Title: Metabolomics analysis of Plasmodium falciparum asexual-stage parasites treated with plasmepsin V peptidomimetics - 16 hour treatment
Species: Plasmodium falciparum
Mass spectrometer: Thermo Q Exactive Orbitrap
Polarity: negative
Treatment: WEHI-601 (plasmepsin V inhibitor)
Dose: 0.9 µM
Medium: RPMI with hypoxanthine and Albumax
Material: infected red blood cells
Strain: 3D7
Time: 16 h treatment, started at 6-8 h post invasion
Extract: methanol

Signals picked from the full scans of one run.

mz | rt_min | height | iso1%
317.115 | 7.60 | 8.1e5 | -
805.386 | 7.60 | 7.3e5 | 56
143.071 | 7.60 | 6.6e5 | -
137.048 | 7.60 | 6.2e5 | -
316.130 | 7.60 | 5.7e5 | -
813.474 | 7.60 | 5.5e5 | -
134.047 | 7.60 | 5.5e5 | -
255.114 | 7.60 | 5.4e5 | -
524.299 | 7.60 | 5.4e5 | -
318.662 | 7.60 | 5.1e5 | -
129.056 | 7.60 | 5.0e5 | -
474.235 | 7.60 | 5.0e5 | -
298.190 | 7.60 | 4.8e5 | -
144.045 | 7.60 | 4.7e5 | -
306.077 | 7.60 | 4.5e5 | -
474.192 | 7.60 | 4.5e5 | -
965.668 | 7.60 | 4.3e5 | -
136.041 | 7.60 | 3.9e5 | -
159.103 | 7.60 | 3.9e5 | -
226.109 | 7.60 | 3.7e5 | -
867.447 | 7.60 | 3.7e5 | -
201.125 | 7.60 | 3.6e5 | -
138.056 | 7.61 | 1.6e7 | 9
432.182 | 7.61 | 6.2e5 | -
242.067 | 7.61 | 5.6e5 | -
230.013 | 7.61 | 4.2e5 | -
380.258 | 7.61 | 3.8e5 | -
143.035 | 7.61 | 3.6e5 | -
204.028 | 7.63 | 4.5e5 | -
100.986 | 7.66 | 6.9e6 | -
189.943 | 7.72 | 4.9e5 | -
294.904 | 7.77 | 7.6e6 | -
206.950 | 7.77 | 7.2e6 | -
484.850 | 7.77 | 7.9e5 | 8
188.939 | 7.79 | 1.8e7 | -
122.968 | 7.79 | 1.1e7 | 1
272.922 | 7.79 | 1.3e6 | -
378.886 | 7.79 | 8.2e5 | -
356.904 | 7.79 | 5.3e5 | -
168.067 | 7.83 | 1.7e6 | 11
